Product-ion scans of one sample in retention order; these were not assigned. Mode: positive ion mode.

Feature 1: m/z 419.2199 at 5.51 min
<mz_array>119.0015 137.0568 140.9923 153.0902 154.9856 172.0768 327.6973 330.9969 338.2623 381.2489 401.6786 415.9454 419.2188</mz_array>
<intensity_array>13 9 11 10 11 9 8 5 6 10 8 7 100</intensity_array>

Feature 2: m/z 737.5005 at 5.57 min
<mz_array>175.0719 175.1079 185.9848 282.0905 353.2234 355.2172 362.9251 449.2263 471.6768 567.2394 572.3489 573.1433 638.1843 652.3136 686.8215 717.3417 735.1248 737.5046</mz_array>
<intensity_array>2 2 2 3 2 2 2 2 3 2 2 2 2 2 2 2 2 100</intensity_array>

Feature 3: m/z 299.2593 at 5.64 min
<mz_array>81.0691 83.0842 95.0842 97.1010 107.0862 111.1178 121.0994 123.1175 141.1280 179.1434 179.1799 235.2417 245.2278 253.2540 254.2565 263.2381 281.2484 299.2605</mz_array>
<intensity_array>18 9 7 12 12 6 7 20 31 8 7 9 24 57 14 28 29 100</intensity_array>

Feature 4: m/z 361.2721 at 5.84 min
<mz_array>98.9765 137.0560 139.0084 190.9652 226.0463 231.0286 359.2680 361.2724</mz_array>
<intensity_array>9 8 7 8 8 9 17 100</intensity_array>

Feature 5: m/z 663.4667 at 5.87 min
<mz_array>116.0648 133.0647 165.0963 221.1523 285.0245 287.0589 351.9873 359.2559 377.1738 413.1617 461.2951 481.2428 518.7490 571.0667 637.3542 647.8484 657.2094 663.4667</mz_array>
<intensity_array>1 1 1 1 2 1 1 1 1 1 1 1 1 1 1 1 1 100</intensity_array>

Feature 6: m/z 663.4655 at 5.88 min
<mz_array>116.9865 130.0157 137.1320 169.0035 187.0398 213.0732 239.0512 285.0005 285.0284 321.2413 330.8986 352.0305 461.2639 467.9706 483.9306 588.9902 631.5782 663.4657</mz_array>
<intensity_array>2 2 3 2 2 3 3 3 3 2 5 2 3 2 2 2 3 100</intensity_array>

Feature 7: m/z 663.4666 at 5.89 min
<mz_array>156.0121 178.1166 251.1296 257.0707 284.9899 285.0165 311.0374 320.1401 335.7335 347.1486 351.0164 417.2588 445.0141 460.9610 481.2799 587.7001 631.5720 663.4612</mz_array>
<intensity_array>3 3 4 3 4 9 3 3 6 3 3 3 4 3 3 2 4 100</intensity_array>

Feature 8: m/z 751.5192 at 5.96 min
<mz_array>97.1019 133.0877 146.8872 167.0672 199.1139 206.0135 337.1856 341.1407 415.2298 416.9126 425.2170 477.2821 499.8728 564.9880 568.3632 747.5840 748.3520 751.5189</mz_array>
<intensity_array>1 2 2 1 1 2 2 2 1 2 2 1 1 1 2 2 2 100</intensity_array>

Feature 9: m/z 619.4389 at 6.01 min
<mz_array>119.0061 177.0893 219.9909 222.1474 223.1662 229.9289 238.1517 249.8939 268.9243 331.9434 332.9386 333.9463 405.7326 423.2365 433.7725 477.9753 503.2648 619.4415</mz_array>
<intensity_array>2 2 2 2 2 2 3 2 3 3 2 2 3 2 2 2 2 100</intensity_array>

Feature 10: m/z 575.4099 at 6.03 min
<mz_array>80.9478 85.0966 123.0362 176.0218 181.0882 212.0987 263.1394 273.1923 339.2717 349.1883 388.2144 404.9734 424.2688 429.4138 523.2953 531.0193 555.4335 575.4144</mz_array>
<intensity_array>3 3 3 4 3 3 2 2 2 2 2 2 2 2 2 2 2 100</intensity_array>

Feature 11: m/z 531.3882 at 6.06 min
<mz_array>86.1050 91.0682 109.0782 144.0781 151.0261 177.1201 178.9676 213.0292 221.1670 253.0800 309.1231 323.0999 337.1099 453.2839 531.3868</mz_array>
<intensity_array>5 10 2 5 4 6 3 6 2 5 4 4 6 2 100</intensity_array>

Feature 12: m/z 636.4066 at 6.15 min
<mz_array>87.0403 89.0624 111.1192 137.0571 141.1743 159.1215 166.0823 169.0896 188.1039 189.9761 254.1454 277.0888 308.2246 333.1896 592.3730 633.3870 633.4407 636.4036</mz_array>
<intensity_array>5 8 9 6 5 5 5 6 5 6 5 5 6 6 6 6 7 100</intensity_array>

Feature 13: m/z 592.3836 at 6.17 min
<mz_array>89.0591 133.0845 144.0797 166.0902 177.1161 188.1038 210.1094 232.1282 276.1543 330.2318 333.1999 352.2509 375.1948 377.2130 399.2700 589.3749 589.8732 592.3794</mz_array>
<intensity_array>3 8 5 4 5 5 2 2 3 2 2 2 2 3 3 3 5 100</intensity_array>

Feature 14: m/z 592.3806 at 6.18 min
<mz_array>89.0592 133.0870 144.0763 166.0906 177.1102 188.1035 199.1296 210.1172 232.1277 254.1429 483.2745 581.3773 581.3992 581.8863 589.8689 589.9067 590.4050 592.3804</mz_array>
<intensity_array>5 3 1 2 2 2 1 2 1 1 2 1 1 1 2 2 2 100</intensity_array>

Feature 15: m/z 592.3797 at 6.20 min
<mz_array>89.0605 122.9722 166.0908 184.0967 191.0774 194.0351 232.1280 258.0407 263.1383 293.1415 377.2158 404.1326 409.3528 570.2092 570.8838 589.4000 590.4232 592.3797</mz_array>
<intensity_array>21 8 9 9 10 9 9 8 9 11 10 8 8 9 10 17 24 100</intensity_array>

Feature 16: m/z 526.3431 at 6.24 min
<mz_array>83.0837 85.1003 89.0608 133.0881 144.0764 145.0110 146.1004 166.0916 180.1036 188.1082 207.0573 225.0793 283.1941 320.8292 374.2123 519.1635 523.3359 526.3414</mz_array>
<intensity_array>2 3 14 3 4 2 3 8 2 2 3 2 2 2 2 2 6 100</intensity_array>

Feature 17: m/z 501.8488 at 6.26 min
<mz_array>83.0818 89.0586 113.1347 133.0877 137.0558 144.0764 158.0987 166.0898 188.1057 199.0946 210.1144 218.0795 247.0795 251.0308 289.1550 333.1839 391.3347 499.4967</mz_array>
<intensity_array>29 92 29 97 22 57 24 87 100 29 22 25 28 20 22 28 23 21</intensity_array>

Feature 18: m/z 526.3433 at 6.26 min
<mz_array>89.0600 96.9218 99.0384 139.0677 175.0127 175.0981 209.0755 229.1676 239.1470 294.1689 363.3631 391.8526 421.2440 482.8191 505.8297 524.2175 524.3408 526.3409</mz_array>
<intensity_array>14 16 11 14 15 12 11 11 12 11 16 11 12 12 12 12 13 100</intensity_array>

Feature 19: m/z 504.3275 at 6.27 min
<mz_array>89.0582 120.0812 127.1505 133.0868 144.0625 144.0754 177.1119 188.1013 205.8846 227.1058 349.1843 375.2049 490.3039 501.3539 501.3759 502.3117 502.3876 504.3299</mz_array>
<intensity_array>13 3 3 8 5 4 4 6 4 3 4 6 4 5 7 5 3 100</intensity_array>

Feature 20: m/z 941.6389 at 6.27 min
<mz_array>89.0606 123.0411 183.0378 188.1034 212.8602 229.1289 260.0975 307.2660 309.1893 482.3114 561.4210 653.2625 745.4466 810.5506 866.6947 937.6798 938.6760 941.6376</mz_array>
<intensity_array>2 2 1 1 1 1 1 1 1 3 2 1 1 1 1 3 1 100</intensity_array>

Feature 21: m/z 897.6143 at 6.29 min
<mz_array>90.0624 133.0913 177.1654 200.0997 220.1393 349.2794 481.2482 511.3462 517.2753 519.2498 542.8870 767.6617 872.4340 877.6410 893.6636 894.6528 895.6641 897.6109</mz_array>
<intensity_array>1 1 1 1 1 1 1 1 1 1 1 1 1 1 3 1 1 100</intensity_array>

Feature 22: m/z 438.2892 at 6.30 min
<mz_array>83.0145 85.1041 89.0599 102.0647 124.0793 132.9590 133.0821 139.0747 146.0215 166.0916 176.0029 189.0467 190.9967 220.1051 221.1349 223.0952 234.0675 438.2901</mz_array>
<intensity_array>2 2 3 2 2 2 10 2 2 2 2 2 2 2 2 2 2 100</intensity_array>

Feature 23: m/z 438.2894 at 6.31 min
<mz_array>80.0594 90.0596 90.0739 102.0766 113.0620 129.0659 133.0829 133.0955 139.0455 146.0928 164.9164 207.0469 209.0834 220.9920 253.1202 309.9322 333.1713 438.2878</mz_array>
<intensity_array>4 4 4 2 4 4 5 5 4 5 5 4 5 3 4 2 3 100</intensity_array>

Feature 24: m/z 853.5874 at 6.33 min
<mz_array>89.0595 91.0531 118.0941 133.0916 173.0646 182.0214 236.9610 308.2675 394.8188 436.1882 507.7152 587.4165 769.4836 807.9590 808.0040 809.0027 850.0464 853.5858</mz_array>
<intensity_array>6 3 3 3 3 3 2 5 2 2 2 3 2 3 6 2 3 100</intensity_array>

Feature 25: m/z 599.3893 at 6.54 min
<mz_array>85.0978 89.0586 111.0716 133.0859 138.0615 144.0777 155.1798 166.0889 167.0874 177.1138 188.1036 189.1057 210.1191 221.1396 232.1304 254.1563 360.2312 599.3865</mz_array>
<intensity_array>3 6 3 7 5 6 3 7 3 3 7 3 3 6 8 3 3 100</intensity_array>

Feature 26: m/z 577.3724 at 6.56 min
<mz_array>80.0524 85.1003 133.0880 144.0777 161.1188 165.0475 177.1120 188.1053 210.1322 241.1355 267.1609 298.1661 321.1210 377.2181 400.2826 487.2567 542.2694 577.3759</mz_array>
<intensity_array>3 2 4 7 2 2 6 9 3 2 2 2 3 3 2 2 2 100</intensity_array>

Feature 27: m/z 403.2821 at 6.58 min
<mz_array>81.0680 125.0167 198.0884 225.1442 237.0788 246.0149 403.2842</mz_array>
<intensity_array>11 7 7 9 12 7 100</intensity_array>

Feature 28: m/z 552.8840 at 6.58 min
<mz_array>89.0598 144.0739 155.1112 166.0927 180.1096 188.1058 210.1197 232.1293 247.9372 255.2641 289.1613 315.2370 323.2233 337.2508 377.2162 386.2651 484.7015 519.3296</mz_array>
<intensity_array>100 27 14 19 18 59 27 33 14 16 19 16 14 24 18 14 13 13</intensity_array>

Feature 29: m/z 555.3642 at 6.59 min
<mz_array>89.0569 127.0728 127.1714 133.0889 144.0793 153.0822 166.0876 177.0144 189.0135 207.1460 232.1289 371.2275 383.3236 395.2253 400.0036 421.2439 552.3444 555.3589</mz_array>
<intensity_array>6 2 2 6 8 2 6 3 2 2 4 2 2 2 3 2 6 100</intensity_array>

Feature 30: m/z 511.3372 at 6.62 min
<mz_array>85.1028 89.0602 127.1520 133.0858 144.0784 155.0989 166.0909 177.1143 188.1042 210.1179 377.2173 395.2227 500.3551 508.3293 508.8374 509.3339 511.3361</mz_array>
<intensity_array>1 3 1 2 2 1 2 1 2 1 1 1 1 2 1 1 100</intensity_array>

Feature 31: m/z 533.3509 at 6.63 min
<mz_array>89.0602 90.9476 111.0790 127.0719 133.0885 144.0778 177.1177 215.1281 227.8835 233.1335 268.0385 289.1651 480.2523 489.3274 519.3827 523.9141 531.0262 533.3470</mz_array>
<intensity_array>17 4 5 4 6 7 4 4 5 6 5 5 4 4 4 6 4 100</intensity_array>

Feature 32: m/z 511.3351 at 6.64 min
<mz_array>82.9466 85.1020 121.1003 133.0825 144.0783 166.0958 175.0946 221.1425 249.1411 276.1579 299.2843 307.2615 315.2467 331.1684 489.3284 489.8187 508.8145 511.3365</mz_array>
<intensity_array>3 2 3 2 3 3 2 2 3 3 3 3 3 3 4 3 5 100</intensity_array>

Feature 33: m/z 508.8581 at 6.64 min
<mz_array>80.0564 85.1009 89.0594 97.1025 144.0790 161.1155 166.0878 188.0988 199.1169 289.1690 321.1443 377.1991 390.2032 441.2217 444.8951 473.3500 479.2238 485.7901</mz_array>
<intensity_array>62 66 100 42 60 40 56 60 54 42 76 44 50 42 42 60 42 42</intensity_array>

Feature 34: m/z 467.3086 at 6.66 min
<mz_array>85.1001 89.0589 124.0825 133.0909 144.0762 165.0914 166.0912 177.1156 188.1053 210.1152 232.1276 351.2069 428.3584 464.3024 464.8022 467.3094</mz_array>
<intensity_array>1 2 1 1 1 1 1 2 1 1 1 1 1 1 1 100</intensity_array>

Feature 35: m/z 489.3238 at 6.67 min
<mz_array>111.0654 133.0872 155.0201 165.1398 181.0361 185.0457 252.0552 361.0877 404.1543 421.2539 437.2334 478.3233 481.2561 485.5367 486.3169 486.3576 487.3671 489.3208</mz_array>
<intensity_array>6 6 5 4 5 5 5 3 7 3 6 8 4 4 6 3 7 100</intensity_array>

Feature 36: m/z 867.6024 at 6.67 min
<mz_array>85.1013 89.0579 106.9658 149.0575 178.1174 195.1042 221.0730 243.0067 328.2036 537.4286 636.4360 847.6323 862.6221 863.6226 863.6675 864.5905 864.6421 867.6006</mz_array>
<intensity_array>1 1 1 1 1 1 1 1 1 1 1 1 1 1 2 1 1 100</intensity_array>

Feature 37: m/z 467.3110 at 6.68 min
<mz_array>80.0554 89.0516 117.0970 131.0617 133.0910 144.0771 155.1058 160.9708 171.0611 177.0244 177.1294 184.9567 349.2388 399.2831 405.2227 425.8157 463.2354 467.3103</mz_array>
<intensity_array>5 3 4 3 2 4 5 5 3 3 3 3 3 3 3 3 3 100</intensity_array>

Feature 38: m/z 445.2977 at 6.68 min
<mz_array>80.0545 89.0610 115.0756 133.0918 144.0798 151.0726 161.1432 166.0948 168.1088 181.1626 301.7053 383.2044 424.8212 431.6712 442.2927 442.7987 443.2806 445.2967</mz_array>
<intensity_array>5 3 2 4 4 2 2 2 2 2 2 2 2 2 3 2 3 100</intensity_array>

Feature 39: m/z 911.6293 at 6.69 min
<mz_array>123.0511 151.0328 175.0950 177.1138 197.0722 218.0266 246.1043 256.2641 326.9985 327.2203 342.0077 519.2578 637.2815 649.1520 752.6159 868.5880 908.6747 911.6266</mz_array>
<intensity_array>3 2 2 2 2 2 2 2 2 2 3 2 2 3 2 2 3 100</intensity_array>

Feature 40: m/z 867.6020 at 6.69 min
<mz_array>177.1145 221.1422 800.5725 862.6454 863.6536 864.6583 867.6033</mz_array>
<intensity_array>1 1 1 1 3 1 100</intensity_array>

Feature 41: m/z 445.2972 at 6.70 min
<mz_array>89.0565 124.0788 129.0903 133.0821 144.0806 181.0830 191.1870 213.1221 249.1803 251.0856 266.1366 283.1705 289.1666 305.1015 309.0187 327.1416 389.3017 445.2948</mz_array>
<intensity_array>5 7 3 3 4 6 6 4 3 4 5 3 3 4 4 4 3 100</intensity_array>

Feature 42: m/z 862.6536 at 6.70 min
<mz_array>85.1031 87.0383 89.0602 127.1516 133.0876 177.1076 215.0945 220.1310 315.6889 343.3222 717.2650 720.0219 755.3525 775.4781 845.6186 846.6641 851.4181 862.6483</mz_array>
<intensity_array>30 12 24 13 54 13 15 13 23 31 14 13 13 14 23 14 12 100</intensity_array>

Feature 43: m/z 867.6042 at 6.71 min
<mz_array>89.0600 171.1010 182.0430 190.9275 265.1455 283.1211 300.2969 423.2753 462.9844 467.3040 546.4712 641.6566 699.3845 779.5423 814.3572 863.6333 865.5743 867.6021</mz_array>
<intensity_array>3 2 2 2 4 2 4 2 2 2 2 2 2 3 2 2 2 100</intensity_array>

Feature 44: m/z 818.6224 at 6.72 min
<mz_array>85.0815 89.0581 133.0860 134.0876 136.0777 175.0952 177.1086 184.0757 211.2333 221.1351 255.2646 299.2982 343.3226 475.4028 801.5987 802.6068 803.5930 818.6254</mz_array>
<intensity_array>9 31 25 16 8 16 12 8 8 17 7 12 11 8 46 12 17 100</intensity_array>

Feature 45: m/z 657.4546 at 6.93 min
<mz_array>155.0312 160.9824 177.1149 223.1350 310.2635 311.2873 312.0339 375.2051 376.2040 515.7417 549.7307 568.3748 570.4064 639.1904 639.5087 655.4952 655.7476 657.4543</mz_array>
<intensity_array>1 1 2 2 2 3 2 1 2 1 2 2 2 2 1 1 1 100</intensity_array>

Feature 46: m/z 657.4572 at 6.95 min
<mz_array>124.0855 149.0606 171.1379 177.1165 197.0703 231.2082 310.1561 310.2917 314.3096 353.9971 369.1882 375.1997 436.3858 460.2541 580.0767 619.4476 655.4291 657.4542</mz_array>
<intensity_array>4 3 5 5 4 4 3 4 4 5 5 4 3 3 4 4 5 100</intensity_array>

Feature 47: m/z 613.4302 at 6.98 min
<mz_array>85.1005 133.0961 134.9968 155.0682 173.0696 229.0407 262.1443 270.2917 283.1317 305.1604 339.2992 369.1433 414.1814 436.3552 539.4508 571.1030 611.3487 613.4330</mz_array>
<intensity_array>4 5 5 7 5 5 5 5 6 6 4 3 4 4 4 6 5 100</intensity_array>

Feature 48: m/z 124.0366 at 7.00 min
<mz_array>106.0758 107.0569 108.9564 124.0381</mz_array>
<intensity_array>21 22 9 100</intensity_array>

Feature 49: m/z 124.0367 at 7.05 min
<mz_array>123.0772 124.0384 124.0672 124.0876</mz_array>
<intensity_array>19 30 9 100</intensity_array>

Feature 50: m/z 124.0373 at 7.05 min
<mz_array>118.9723 124.0361</mz_array>
<intensity_array>18 100</intensity_array>

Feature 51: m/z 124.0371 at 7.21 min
<mz_array>123.0442 123.0839 123.9697 124.0392 124.0869</mz_array>
<intensity_array>7 10 10 64 100</intensity_array>

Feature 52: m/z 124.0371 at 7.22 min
<mz_array>123.0898 124.0386 124.0865</mz_array>
<intensity_array>27 67 100</intensity_array>

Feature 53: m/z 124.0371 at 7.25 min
<mz_array>107.0592 124.0397</mz_array>
<intensity_array>13 100</intensity_array>

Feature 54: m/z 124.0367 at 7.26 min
<mz_array>97.0102 124.0383</mz_array>
<intensity_array>30 100</intensity_array>

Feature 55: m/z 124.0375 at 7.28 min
<mz_array>116.9727 124.0369</mz_array>
<intensity_array>9 100</intensity_array>

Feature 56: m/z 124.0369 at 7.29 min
<mz_array>123.0525 123.0914 124.0380 124.0869</mz_array>
<intensity_array>7 20 63 100</intensity_array>

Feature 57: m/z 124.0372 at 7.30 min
<mz_array>83.0616 124.0365</mz_array>
<intensity_array>31 100</intensity_array>

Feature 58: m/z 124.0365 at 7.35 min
<mz_array>123.0930 123.9636 124.0328 124.0874</mz_array>
<intensity_array>14 4 31 100</intensity_array>

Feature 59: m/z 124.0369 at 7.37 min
<mz_array>83.0604 124.0351</mz_array>
<intensity_array>40 100</intensity_array>

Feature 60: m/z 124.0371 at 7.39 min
<mz_array>83.0575 124.0353</mz_array>
<intensity_array>19 100</intensity_array>

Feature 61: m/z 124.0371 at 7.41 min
<mz_array>92.0353 124.0367</mz_array>
<intensity_array>15 100</intensity_array>

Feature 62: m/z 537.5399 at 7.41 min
<mz_array>281.2971 282.2804 283.2835 299.3077 300.3094 519.5290 537.5380</mz_array>
<intensity_array>50 77 24 92 13 4 100</intensity_array>

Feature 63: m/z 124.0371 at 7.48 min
<mz_array>107.0625 124.0373</mz_array>
<intensity_array>40 100</intensity_array>

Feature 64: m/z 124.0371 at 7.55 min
<mz_array>107.0577 124.0377</mz_array>
<intensity_array>13 100</intensity_array>

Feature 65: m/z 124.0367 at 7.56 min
<mz_array>83.0536 115.9631 121.0006 124.0358</mz_array>
<intensity_array>34 26 28 100</intensity_array>

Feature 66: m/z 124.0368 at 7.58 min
<mz_array>123.0949 124.0374 124.0626 124.0868</mz_array>
<intensity_array>5 19 4 100</intensity_array>

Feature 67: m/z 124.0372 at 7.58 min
<mz_array>97.0229 124.0355</mz_array>
<intensity_array>7 100</intensity_array>

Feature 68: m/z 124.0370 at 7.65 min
<mz_array>123.0807 123.1121 124.0417 124.0870</mz_array>
<intensity_array>24 13 8 100</intensity_array>

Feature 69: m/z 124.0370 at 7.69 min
<mz_array>123.0914 123.9637 124.0378 124.0881</mz_array>
<intensity_array>19 4 45 100</intensity_array>

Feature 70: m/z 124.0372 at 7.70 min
<mz_array>83.0526 124.0387</mz_array>
<intensity_array>11 100</intensity_array>

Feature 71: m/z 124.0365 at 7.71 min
<mz_array>83.0567 97.0254 124.0405</mz_array>
<intensity_array>16 11 100</intensity_array>

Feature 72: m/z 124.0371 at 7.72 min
<mz_array>123.0919 123.9653 124.0361 124.0873</mz_array>
<intensity_array>5 5 29 100</intensity_array>

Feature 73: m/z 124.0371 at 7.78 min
<mz_array>83.0652 124.0374</mz_array>
<intensity_array>17 100</intensity_array>

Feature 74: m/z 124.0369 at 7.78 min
<mz_array>83.0551 124.0385</mz_array>
<intensity_array>10 100</intensity_array>
